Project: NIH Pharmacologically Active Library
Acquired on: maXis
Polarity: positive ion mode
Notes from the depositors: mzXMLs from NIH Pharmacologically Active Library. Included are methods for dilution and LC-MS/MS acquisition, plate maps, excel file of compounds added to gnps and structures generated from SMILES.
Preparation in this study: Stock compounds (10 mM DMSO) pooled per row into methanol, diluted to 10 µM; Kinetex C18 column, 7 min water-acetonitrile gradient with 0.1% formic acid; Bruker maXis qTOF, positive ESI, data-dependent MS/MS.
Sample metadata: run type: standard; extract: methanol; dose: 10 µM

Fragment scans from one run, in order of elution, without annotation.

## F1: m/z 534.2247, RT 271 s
above 50% of base peak: m/z 169.066; 249.133; 376.089; 451.146; 475.191; 489.148
20-50%: m/z 98.975; 215.068; 223.105; 231.114; 261.130; 351.085; 417.127; 417.492

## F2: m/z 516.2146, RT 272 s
above 50% of base peak: m/z 475.186; 476.188; 493.205
20-50%: m/z 102.070
5-20%: m/z 122.061; 154.965; 175.007; 191.083; 252.142; 260.847; 325.971; 365.808; 421.879; 487.213

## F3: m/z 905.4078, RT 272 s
above 50% of base peak: m/z 183.079; 223.107; 237.135; 263.146; 291.138; 319.128; 337.146; 355.152; 402.236; 433.197; 453.202; 454.214
20-50%: m/z 241.121; 430.876

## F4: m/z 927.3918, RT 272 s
above 50% of base peak: m/z 475.187
20-50%: m/z 476.191; 493.201; 494.187; 924.028
5-20%: m/z 114.090; 132.990; 154.092; 474.235; 582.079; 648.946; 678.999; 692.111; 922.968

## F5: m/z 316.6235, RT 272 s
above 50% of base peak: m/z 98.999; 103.053; 105.068; 130.072; 143.093; 145.067; 163.120; 171.083; 194.047; 202.015; 229.115; 260.060
20-50%: m/z 115.954; 201.018

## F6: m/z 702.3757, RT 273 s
above 50% of base peak: m/z 250.177
20-50%: m/z 251.178; 349.152
5-20%: m/z 160.853; 210.112; 233.112; 245.299; 249.170; 290.144; 317.120; 435.051; 440.840; 494.808; 683.309

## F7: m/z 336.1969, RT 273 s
above 50% of base peak: m/z 128.049; 129.046; 129.075; 130.065; 146.056; 150.132; 162.130; 173.071; 180.140; 244.086; 256.140; 268.127
20-50%: m/z 156.109; 291.101

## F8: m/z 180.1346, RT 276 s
above 50% of base peak: m/z 120.042; 122.870; 133.001; 137.045; 138.960
20-50%: m/z 96.901; 97.994; 101.946; 115.999; 126.940; 150.013; 152.070; 153.906; 158.058

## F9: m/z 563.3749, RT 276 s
above 50% of base peak: m/z 563.372
5-20%: m/z 158.962; 267.003; 273.196; 290.842; 295.200; 337.107; 339.898; 378.769; 416.366; 449.099; 501.467; 513.231; 523.745

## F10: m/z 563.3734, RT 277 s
above 50% of base peak: m/z 563.376
below 5%: m/z 139.069; 193.130; 248.272; 300.973; 314.129; 316.136; 337.112; 341.725; 365.150; 391.909; 403.055; 445.214; 560.816

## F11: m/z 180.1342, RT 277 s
above 50% of base peak: m/z 120.042; 137.048
20-50%: m/z 103.056; 110.974; 118.079; 120.060; 131.080; 174.989
5-20%: m/z 107.046

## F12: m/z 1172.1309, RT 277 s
above 50% of base peak: m/z 251.123; 252.128
20-50%: m/z 214.914; 222.208; 250.167; 396.402; 943.997
5-20%: m/z 234.906; 269.138; 318.156; 500.095; 685.992; 848.261; 888.797

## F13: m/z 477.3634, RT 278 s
above 50% of base peak: m/z 250.176
20-50%: m/z 251.124; 266.153; 475.324
5-20%: m/z 189.028; 238.120; 247.126; 251.179; 252.135; 266.100; 267.159; 341.258; 377.945; 381.999

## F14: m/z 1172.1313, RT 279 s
above 50% of base peak: m/z 251.125
5-20%: m/z 91.994; 164.961; 249.145; 252.125; 257.144; 475.810; 614.747; 707.221; 799.466; 894.099; 944.001; 945.009; 980.372

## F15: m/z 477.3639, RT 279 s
above 50% of base peak: m/z 250.175; 251.124
20-50%: m/z 251.178
5-20%: m/z 96.940; 96.970; 132.082; 233.161; 233.949; 258.147; 266.152; 324.869; 346.192; 368.241; 372.927

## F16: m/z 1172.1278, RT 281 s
above 50% of base peak: m/z 251.123; 944.000
20-50%: m/z 160.853; 169.957; 252.127; 260.163; 312.959; 453.768; 701.036; 752.683; 769.883; 787.892; 797.317; 808.756

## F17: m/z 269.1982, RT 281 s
above 50% of base peak: m/z 183.091; 197.106; 198.124; 269.200
20-50%: m/z 132.084; 144.080; 168.062; 184.088; 185.101; 199.120; 209.939; 225.134; 226.079; 257.106

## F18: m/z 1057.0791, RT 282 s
above 50% of base peak: m/z 136.074
20-50%: m/z 162.013; 250.187; 263.134; 414.857; 421.234; 475.797; 486.761; 557.738; 568.953; 720.799; 882.034; 944.004; 944.926

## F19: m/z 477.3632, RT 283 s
above 50% of base peak: m/z 250.175
5-20%: m/z 97.099; 119.885; 134.934; 250.245; 251.123; 251.180; 252.129; 252.183; 282.954; 306.005; 323.232; 399.212; 475.282

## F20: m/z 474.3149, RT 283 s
above 50% of base peak: m/z 250.177
20-50%: m/z 247.124; 251.181
5-20%: m/z 145.105; 173.156; 182.993; 232.942; 248.126; 251.129; 252.173; 292.862; 299.108; 314.933; 354.882

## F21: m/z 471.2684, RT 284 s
above 50% of base peak: m/z 247.127; 250.173
5-20%: m/z 119.085; 153.988; 185.964; 231.129; 245.021; 248.135; 251.168; 265.140; 298.843; 313.152; 329.376; 339.811

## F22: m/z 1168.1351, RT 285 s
above 50% of base peak: m/z 247.129; 943.987
20-50%: m/z 107.965; 245.122; 248.122; 251.128; 266.133; 301.374; 738.303; 777.762; 902.343; 909.712; 927.981; 944.083

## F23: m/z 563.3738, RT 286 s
above 50% of base peak: m/z 561.349; 563.374
20-50%: m/z 136.974; 272.877; 313.882; 321.121; 341.240; 341.935; 359.781; 386.893; 449.260; 467.807; 527.739; 561.399

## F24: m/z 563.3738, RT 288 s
above 50% of base peak: m/z 561.358; 563.379
20-50%: m/z 133.988; 158.013; 188.803; 197.114; 212.119; 306.883; 331.221; 419.817; 432.149; 442.480; 454.875; 561.273

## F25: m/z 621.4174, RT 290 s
above 50% of base peak: m/z 621.420
5-20%: m/z 172.886; 185.991; 262.138; 270.891; 279.023; 290.805; 342.273; 381.210; 413.807; 432.874; 480.789; 569.979; 574.278

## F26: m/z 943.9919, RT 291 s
above 50% of base peak: m/z 235.028; 258.058; 341.173; 344.737; 355.185; 395.993; 445.832; 455.185; 543.813; 564.957; 678.936; 751.056; 781.012; 843.138

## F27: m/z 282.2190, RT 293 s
above 50% of base peak: m/z 197.117; 282.222
20-50%: m/z 90.070; 105.078; 167.076; 173.798; 175.007; 183.093; 183.112; 186.962; 195.909; 198.123; 210.124; 215.101

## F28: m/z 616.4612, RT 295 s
above 50% of base peak: m/z 107.965; 261.152; 277.171; 298.138; 314.941; 321.895; 357.888; 361.977; 369.992; 413.917; 428.866; 443.171; 500.385; 602.823

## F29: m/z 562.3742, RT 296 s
above 50% of base peak: m/z 102.089; 128.949; 219.171; 220.177; 257.237; 273.005; 323.919; 337.225; 362.270; 364.321
20-50%: m/z 102.129; 219.192; 238.934; 398.926

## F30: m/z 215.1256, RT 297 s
above 50% of base peak: m/z 101.035; 115.055; 128.062; 129.069; 144.092; 155.057; 158.055; 171.066; 171.129; 172.037; 174.055; 184.073; 198.050; 212.058
